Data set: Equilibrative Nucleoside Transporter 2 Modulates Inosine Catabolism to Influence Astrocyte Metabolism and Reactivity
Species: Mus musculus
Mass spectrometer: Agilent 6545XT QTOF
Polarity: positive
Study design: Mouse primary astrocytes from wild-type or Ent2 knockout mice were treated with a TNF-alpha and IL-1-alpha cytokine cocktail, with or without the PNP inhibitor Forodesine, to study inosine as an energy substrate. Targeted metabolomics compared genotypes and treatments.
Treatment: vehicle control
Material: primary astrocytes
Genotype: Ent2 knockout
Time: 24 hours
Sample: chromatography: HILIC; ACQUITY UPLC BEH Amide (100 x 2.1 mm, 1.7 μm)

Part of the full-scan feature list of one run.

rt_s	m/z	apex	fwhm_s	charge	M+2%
191	128.953	2.7e3	7	-	-
191	211.069	1.7e3	5	-	-
191	86.060	1.5e3	10	-	-
191	194.102	1.5e3	6	-	-
192	158.166	2.2e4	12	-	-
192	84.045	2.2e3	7	-	-
192	228.226	2.0e3	21	-	-
192	290.128	8.1e3	7	1	-
192	176.092	4.4e3	6	1	-
192	83.060	1.9e3	20	-	-
193	81.045	2.1e3	4	-	-
193	144.927	2.0e3	7	-	-
193	125.107	1.4e3	21	-	-
193	110.096	1.4e3	12	-	-
194	98.097	7.7e3	21	1	-
194	111.091	3.0e3	23	-	-
194	97.076	1.9e3	21	-	-
194	159.168	1.7e3	12	-	-
194	215.223	5.7e4	21	1	-
194	84.081	4.8e4	13	-	-
194	146.165	3.6e4	12	-	-
194	129.139	3.4e4	13	1	-
194	112.112	1.2e4	13	-	-
194	127.123	6.4e3	14	-	-
194	257.197	5.0e3	3	1	-
194	139.123	2.2e3	21	-	-
195	203.223	2.0e4	13	1	-
195	160.901	3.9e3	3	-	-
196	314.787	4.4e3	2	-	-
196	370.753	3.1e3	2	-	-
196	452.698	2.2e3	2	-	-
196	412.764	2.1e3	2	-	-
197	176.876	1.3e5	3	1	15
197	94.930	1.8e4	4	-	-
197	96.928	2.6e3	4	-	-
197	526.772	2.0e3	2	-	-
197	330.817	1.9e3	2	-	-
197	510.740	1.9e3	2	-	-
197	608.717	1.5e3	2	-	-
197	372.829	5.7e3	3	-	-
197	470.805	4.0e3	4	-	-
197	290.883	3.4e3	4	-	-
197	486.837	1.8e3	4	-	-
197	472.803	1.7e3	4	-	-
197	706.692	1.5e3	2	1	71
197	806.666	1.5e3	3	-	-
198	568.782	6.6e3	4	1	43
198	192.907	1.6e3	5	-	-
198	374.827	1.6e3	4	-	-
198	666.759	7.7e3	5	1	50
198	764.736	5.9e3	5	1	65
199	136.940	1.4e5	17	1	9
199	862.712	3.1e3	6	1	92
199	235.920	2.3e3	23	-	-
199	960.689	3.6e3	6	1	90
199	1060.662	2.0e3	6	1	40
199	1058.665	1.6e3	7	-	-
200	1158.640	2.0e3	7	1	34
200	1156.642	1.5e3	8	1	-
200	234.918	9.8e4	19	-	-
200	236.915	1.3e4	20	-	-
201	332.895	1.2e5	22	1	20
201	628.823	2.5e4	19	1	13
201	430.871	1.0e4	22	-	-
201	336.891	1.6e3	21	-	-
201	626.825	5.7e4	20	-	-
201	724.801	1.0e4	16	1	45
201	532.844	2.0e3	23	-	-
202	528.848	5.2e4	21	1	31
202	1020.729	2.0e3	21	-	-
202	822.778	7.2e3	20	1	57
203	920.754	5.2e3	21	1	67
203	432.869	2.9e3	23	-	-
203	627.827	3.7e3	22	-	-
204	1018.730	2.3e3	21	-	-
223	806.803	1.7e3	5	-	-
223	610.850	6.0e3	4	1	34
223	512.874	6.0e3	4	1	27
223	414.897	4.3e3	4	-	-
223	708.827	2.0e3	5	1	49
224	316.920	1.9e4	3	1	14
224	594.876	4.4e3	2	-	-
224	790.829	1.7e3	2	-	-
224	692.853	1.7e3	2	-	-
224	218.943	1.2e4	2	-	-
224	496.899	5.7e3	2	-	-
224	480.926	5.0e3	2	-	-
224	578.903	5.0e3	2	-	-
224	398.923	2.8e3	2	-	-
224	220.941	1.6e3	2	-	-
225	300.946	1.4e4	2	-	-
225	464.952	6.5e3	2	-	-
225	546.955	5.9e3	1	-	-
225	562.929	4.6e3	2	-	-
225	628.957	3.0e3	1	-	-
225	726.935	3.0e3	1	-	-
225	382.949	2.3e3	2	-	-
225	808.936	1.6e3	1	-	-
225	710.960	2.6e3	2	-	-
225	792.963	2.0e3	2	-	-
225	956.968	1.6e3	2	-	-
228	843.019	5.7e3	3	1	-
228	925.021	4.8e3	3	1	-
228	1007.024	2.7e3	4	1	-
228	1089.026	1.5e3	3	1	-
228	515.008	1.9e4	4	1	2
228	433.005	1.8e4	4	1	-
228	679.013	1.3e4	4	1	-
228	597.011	1.1e4	3	1	-
228	761.016	9.1e3	4	1	-
228	351.001	2.8e3	4	-	-
228	940.995	2.3e3	5	-	-
228	858.992	2.3e3	5	-	-
228	784.976	1.8e3	2	-	-
229	268.999	9.3e4	3	1	1
229	104.993	3.4e4	3	1	-
229	186.996	2.0e4	4	1	-
229	530.981	9.3e3	3	1	7
229	448.978	8.2e3	3	1	7
229	694.987	5.5e3	5	-	-
229	612.984	5.1e3	3	1	8
229	776.989	4.5e3	5	1	-
229	538.968	2.7e3	3	-	-
229	456.966	2.4e3	2	-	-
229	702.973	2.1e3	2	-	-
229	620.970	2.0e3	2	-	-
229	800.950	1.9e3	2	-	-
229	284.973	3.2e4	3	1	4
229	202.970	7.2e3	3	1	6
229	292.960	5.0e3	3	-	-
229	120.966	3.4e3	4	-	-
229	546.954	3.2e3	2	1	14
229	366.975	2.6e3	3	-	-
229	554.942	2.4e3	2	-	-
229	710.960	2.1e3	2	-	-
229	628.957	2.0e3	3	-	-
229	636.945	1.9e3	3	-	-
229	472.939	1.8e3	3	-	-
229	718.948	1.7e3	2	-	-
229	726.934	1.4e3	2	-	-
230	128.954	1.3e4	4	-	-
230	300.946	7.9e3	3	1	12
230	308.933	6.2e3	3	1	-
230	218.943	4.5e3	3	-	-
230	464.952	3.5e3	3	-	-
230	570.915	1.8e3	3	-	-
230	488.913	1.6e3	3	-	-
230	480.926	1.4e3	3	-	-
230	136.940	1.6e4	4	-	-
230	324.907	4.0e3	4	-	-
230	316.920	2.5e3	3	-	-
230	138.938	1.8e3	4	-	-
231	144.928	1.9e4	5	-	-
231	332.894	1.6e3	3	-	-
231	78.956	1.7e3	5	-	-
232	94.930	3.4e3	7	-	-
232	348.868	1.5e3	4	-	-
232	160.901	2.6e4	8	-	-
233	162.899	2.4e3	9	-	-
234	176.875	1.2e4	13	-	-
235	178.874	2.4e3	14	-	-
235	282.839	1.4e3	12	-	-
240	146.118	3.1e4	6	1	-
241	87.045	6.6e3	7	1	-
241	84.045	4.8e4	4	1	-
241	130.050	1.2e4	4	1	-
242	102.055	1.6e3	5	-	-
243	385.128	3.3e3	6	-	-
243	86.060	1.6e3	4	-	-
243	136.062	1.4e3	6	-	-
244	160.134	1.3e4	7	1	-
248	258.112	2.2e6	6	1	1
248	296.067	4.3e5	6	1	4
248	104.107	2.1e5	5	1	-
248	280.093	1.3e5	6	1	1
248	553.170	6.2e4	3	1	4
248	184.074	4.6e4	5	1	-
248	86.096	3.0e4	6	1	-
248	125.000	2.6e4	5	1	-
248	236.993	2.4e4	6	1	6
248	221.019	1.7e4	6	1	-
248	537.195	1.6e4	4	1	2
248	515.213	1.4e4	3	1	2
248	284.106	9.6e3	5	1	-
248	166.063	9.5e3	5	1	-
248	810.270	3.1e3	3	1	-
248	283.110	2.1e3	5	-	-
248	230.922	1.4e3	6	-	-
248	322.062	1.4e3	6	-	-
248	362.084	1.7e4	5	1	3
248	400.040	6.4e3	6	1	12
248	442.087	3.5e3	6	1	10
248	98.985	3.2e3	6	-	-
248	361.087	2.9e3	6	-	-
248	523.199	2.8e3	4	1	-
248	386.120	1.9e3	6	-	-
248	384.065	1.7e3	6	-	-
248	199.036	1.4e3	6	-	-
249	404.130	4.9e3	6	1	-
253	369.213	4.2e3	9	-	-
255	357.213	5.5e3	11	1	-
256	576.065	1.5e3	4	-	-
256	538.109	5.7e3	4	1	11
260	198.197	1.5e3	74	-	-
265	129.139	2.1e4	73	-	-
265	85.085	2.1e3	73	-	-
266	141.138	5.3e3	74	-	-
266	84.081	4.5e4	73	-	-
266	112.113	9.3e3	73	-	-
266	127.123	5.6e3	74	-	-
267	98.097	7.2e3	77	-	-
270	423.101	1.5e5	3	1	4
270	461.056	1.8e4	3	1	9
270	445.081	6.5e3	3	1	-
270	258.181	1.4e3	7	-	-
270	260.070	3.4e3	3	-	-
271	421.085	5.2e4	3	1	-
271	459.040	6.5e3	3	1	-
271	443.066	2.5e3	3	1	-
272	84.045	1.8e5	4	1	-
272	102.056	2.2e4	4	1	-
272	130.050	1.2e4	4	1	-
272	85.028	3.0e3	4	-	-
272	261.928	2.1e3	4	-	-
273	148.060	5.6e3	4	1	-
273	56.050	3.3e3	4	-	-
273	245.954	2.7e3	3	-	-
273	223.973	1.9e3	3	-	-
275	176.875	4.3e3	4	-	-
276	160.901	3.6e3	4	-	-
279	231.938	2.6e3	4	-	-
279	247.912	1.6e3	4	-	-
281	110.072	5.1e3	6	-	-
281	227.114	7.6e3	4	1	-
281	156.077	6.2e3	5	1	-
281	83.060	1.6e3	76	-	-
283	98.060	4.8e3	3	-	-
283	144.065	2.3e3	4	-	-
283	116.071	2.0e3	3	-	-
286	176.875	4.1e3	25	-	-
286	261.145	2.3e3	3	-	-
299	160.901	4.0e3	25	-	-
301	348.071	3.0e4	3	1	1
301	215.223	2.8e4	58	-	-
302	136.062	9.3e3	4	1	-
303	139.123	2.3e3	91	-	-
305	203.223	4.6e3	70	1	-
305	227.223	1.2e4	75	-	-
305	89.108	5.3e3	73	1	-
307	608.088	4.2e3	3	1	-
307	204.086	2.7e3	4	-	-
307	646.043	2.6e3	3	1	-
307	630.069	1.5e3	4	-	-
307	664.115	8.6e3	3	1	-
310	146.165	9.7e3	7	-	-
311	160.901	3.4e3	5	-	-
311	176.875	2.5e3	5	-	-
311	115.123	2.1e3	65	-	-
311	228.226	1.4e3	74	-	-
311	203.223	4.4e3	7	1	-
312	216.226	2.4e3	7	-	-
313	158.165	8.4e3	53	-	-
313	72.081	7.6e3	9	-	-
314	112.051	1.7e3	3	-	-
314	489.114	1.8e4	3	1	2
314	97.028	1.9e3	3	-	-
316	170.057	2.4e3	4	-	-
316	212.044	9.9e4	3	1	1
316	423.078	6.8e3	2	-	-
316	90.055	6.1e3	3	-	-
316	114.066	5.4e3	3	-	-
316	249.999	4.4e3	3	-	-
316	216.015	3.9e3	3	-	-
316	132.076	3.3e3	3	-	-
316	231.988	3.1e3	3	-	-
316	123.980	2.9e3	3	-	-
316	122.996	2.9e3	3	-	-
316	195.017	2.4e3	3	-	-
316	136.048	2.3e3	3	-	-
316	258.110	2.2e3	3	-	-
316	445.060	2.2e3	3	-	-
316	290.020	2.2e3	2	-	-
316	152.022	1.8e3	3	-	-
316	634.114	1.4e3	2	-	-
317	399.144	1.3e4	3	1	4
317	526.127	7.1e3	3	1	8
317	250.093	1.5e3	6	-	-
319	129.139	1.4e4	6	1	-
319	203.223	3.3e3	6	-	-
320	112.112	6.0e3	6	1	-
321	137.046	1.9e4	4	1	-
321	387.009	3.2e3	3	-	-
321	371.036	1.7e3	4	-	-
322	146.165	8.1e3	6	-	-
322	160.901	1.9e3	5	-	-
323	203.150	3.6e3	4	1	-
327	98.985	1.9e3	5	-	-
329	428.037	4.0e4	3	1	1
329	136.062	3.0e3	3	-	-
329	465.991	1.6e3	4	-	-
332	112.051	2.7e3	4	-	-
333	142.027	3.5e3	3	-	-
337	340.080	3.5e3	3	-	-
342	728.167	1.1e4	2	1	12
343	202.977	1.8e3	8	-	-
344	80.974	6.3e3	6	-	-
344	71.073	2.8e3	6	-	-
344	184.074	3.0e6	6	1	-
344	86.097	2.3e5	6	1	-
344	125.000	2.0e5	6	1	-
344	98.985	3.5e4	5	-	-
344	166.063	2.6e4	6	1	-
344	184.967	2.3e3	7	-	-
344	62.964	2.2e3	6	-	-
345	367.140	1.2e5	3	1	1
345	104.107	1.8e4	6	1	-
345	222.029	1.1e4	6	1	6
345	427.106	7.4e3	4	1	-
345	146.981	2.2e3	6	-	-
345	340.028	1.8e3	11	-	-
345	262.051	1.3e5	7	1	2
345	206.056	1.4e4	6	1	-
345	286.087	6.7e3	7	1	-
350	158.165	1.7e3	7	-	-
352	338.076	2.0e3	4	-	-
353	529.984	6.1e3	7	-	-
353	567.939	1.4e3	9	-	-
353	508.003	5.2e4	5	1	2
353	545.958	5.4e3	6	1	8
355	247.094	2.5e3	5	1	-
357	360.032	2.2e3	3	1	-
357	344.058	1.8e3	3	-	-
357	119.035	1.7e3	10	-	-
358	136.062	3.0e4	10	1	-
363	116.071	1.8e4	8	1	-
363	130.097	1.2e4	8	1	-
363	444.030	1.5e3	4	-	-
364	175.120	1.5e5	7	1	-
364	158.093	3.2e3	8	-	-
364	70.066	1.9e3	8	-	-
366	215.223	3.2e3	7	1	-
366	482.270	1.7e3	7	1	-
366	146.165	1.7e3	5	-	-
367	129.139	2.4e3	7	-	-
369	484.975	4.7e3	3	1	-
369	506.956	1.5e3	3	-	-
371	189.134	2.9e3	10	-	-
371	262.051	2.9e3	7	-	-
373	613.160	2.1e5	4	1	6
373	651.114	6.2e3	4	1	13
373	635.140	8.1e3	5	1	9
376	301.152	1.4e3	6	-	-
382	112.051	3.2e3	7	-	-
383	147.113	2.4e3	7	-	-
383	130.086	6.9e3	9	1	-
385	375.224	7.9e3	4	1	-
386	189.160	1.4e4	8	1	-
388	523.997	3.2e3	5	1	-
393	171.149	1.5e3	6	-	-
394	260.197	1.3e4	6	1	-
396	242.642	3.0e3	6	2	-
400	218.149	2.3e3	5	-	-
404	73.085	2.0e3	8	-	-
405	144.103	9.9e4	6	1	-
405	84.081	6.6e4	8	1	-
405	161.129	2.3e4	6	1	-
406	72.081	1.9e4	8	-	-
408	127.123	2.5e3	181	-	-
409	173.074	2.6e3	23	-	-
410	246.182	1.1e5	6	1	1
411	261.174	1.7e4	20	1	3
414	112.112	2.8e3	65	-	-
414	146.165	4.8e3	64	-	-
416	129.139	5.4e3	66	-	-
416	98.097	4.3e3	175	-	-
417	142.086	4.7e3	10	-	-
418	230.187	7.0e3	9	1	-
420	357.250	1.1e4	9	1	-
423	158.165	6.5e3	87	-	-
423	141.138	3.0e3	143	-	-
426	175.144	1.8e3	9	-	-
429	298.187	2.4e3	11	1	-
433	215.223	9.1e3	162	-	-
433	115.123	1.5e3	187	-	-
433	227.223	1.0e4	246	-	-
433	369.249	2.4e3	9	-	-
439	224.128	4.8e3	392	-	-
440	89.108	4.3e3	188	-	-
447	228.226	1.4e3	179	-	-
457	709.936	8.7e4	3	1	-
457	710.079	8.4e4	3	1	-
457	828.090	7.9e4	3	3	-
457	993.506	6.4e4	3	1	1
457	993.706	6.1e4	3	1	-
457	710.222	6.1e4	3	1	-
457	709.792	5.8e4	3	1	-
457	827.923	5.6e4	3	3	-
457	993.907	4.3e4	3	1	-
457	993.305	4.2e4	3	1	2
457	710.365	3.9e4	3	1	-
